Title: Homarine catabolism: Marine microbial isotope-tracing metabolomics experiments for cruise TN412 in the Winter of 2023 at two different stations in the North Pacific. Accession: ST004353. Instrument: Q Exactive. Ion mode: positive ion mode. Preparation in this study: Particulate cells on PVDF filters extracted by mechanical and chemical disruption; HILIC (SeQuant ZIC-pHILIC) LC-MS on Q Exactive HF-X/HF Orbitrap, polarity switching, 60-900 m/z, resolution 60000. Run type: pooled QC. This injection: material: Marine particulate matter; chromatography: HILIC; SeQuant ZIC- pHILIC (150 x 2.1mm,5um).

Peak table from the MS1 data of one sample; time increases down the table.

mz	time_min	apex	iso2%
323.170	1.66	1.5e5	-
229.107	1.66	8.9e4	-
140.011	1.66	7.4e4	-
89.060	1.66	6.3e4	-
368.243	1.66	5.4e4	-
298.186	1.66	4.9e4	-
392.243	1.66	4.6e4	-
290.160	1.66	4.5e4	-
155.047	1.66	4.4e4	-
254.160	1.66	4.3e4	-
304.285	1.66	4.2e4	-
438.234	1.66	3.9e4	-
366.227	1.66	3.8e4	-
261.134	1.66	3.2e4	-
236.186	1.66	3.0e4	-
108.081	1.66	2.5e4	-
394.222	1.66	2.5e4	-
211.109	1.67	1.6e5	-
410.202	1.67	1.4e5	-
326.196	1.67	9.5e4	-
452.249	1.67	8.3e4	-
372.223	1.67	7.9e4	-
115.076	1.67	7.1e4	-
324.202	1.67	6.1e4	-
270.191	1.67	5.6e4	-
366.176	1.67	5.4e4	-
302.233	1.67	4.5e4	-
199.169	1.67	4.5e4	-
139.018	1.67	4.0e4	-
398.253	1.67	3.9e4	-
155.070	1.67	3.7e4	-
106.066	1.67	3.6e4	-
433.207	1.67	3.3e4	-
306.191	1.67	3.2e4	-
165.091	1.67	2.8e4	-
336.181	1.67	2.8e4	-
89.072	1.67	2.7e4	-
143.086	1.67	2.7e4	-
260.222	1.67	2.6e4	-
332.186	1.67	2.6e4	-
298.201	1.69	1.6e5	-
256.167	1.69	1.4e5	-
95.025	1.69	1.1e5	-
253.144	1.69	8.2e4	-
451.218	1.69	6.4e4	-
119.086	1.69	5.6e4	-
416.248	1.69	5.3e4	-
155.107	1.69	4.8e4	-
360.217	1.69	4.4e4	-
262.238	1.69	4.3e4	-
247.246	1.69	4.2e4	-
142.123	1.69	3.8e4	-
242.223	1.69	3.8e4	-
252.196	1.69	3.0e4	-
151.097	1.69	2.9e4	-
119.050	1.69	2.9e4	-
336.202	1.69	2.9e4	-
237.134	1.69	2.7e4	-
171.149	1.70	2.2e5	-
291.272	1.70	1.4e5	-
283.139	1.70	4.9e4	-
424.218	1.70	4.6e4	-
508.275	1.70	2.9e4	-
225.149	1.70	2.9e4	-
358.222	1.70	2.6e4	-
137.096	1.70	2.5e4	-
476.307	1.72	1.4e5	-
73.065	1.72	1.0e5	-
552.302	1.72	9.0e4	-
216.196	1.72	8.5e4	-
109.102	1.72	7.7e4	-
149.117	1.72	7.4e4	-
133.086	1.72	7.3e4	-
281.139	1.72	5.6e4	-
394.259	1.72	5.6e4	-
112.420	1.72	5.0e4	-
292.175	1.72	4.5e4	-
153.091	1.72	4.1e4	-
228.232	1.72	4.1e4	-
171.116	1.72	3.5e4	-
376.212	1.72	3.1e4	-
268.155	1.72	3.1e4	-
328.212	1.72	2.6e4	-
93.070	1.73	2.1e5	-
246.243	1.73	1.9e5	-
506.260	1.73	9.2e4	-
267.123	1.73	6.6e4	-
107.086	1.73	5.1e4	-
209.154	1.73	4.1e4	-
209.139	1.73	3.7e4	-
122.097	1.73	3.6e4	-
159.117	1.73	3.1e4	-
177.128	1.73	3.1e4	-
213.093	1.73	3.0e4	-
332.206	1.73	2.8e4	-
109.065	1.73	2.7e4	-
149.014	1.73	2.7e4	-
87.056	1.73	2.4e4	-
432.281	1.75	2.0e5	-
146.980	1.75	1.3e5	-
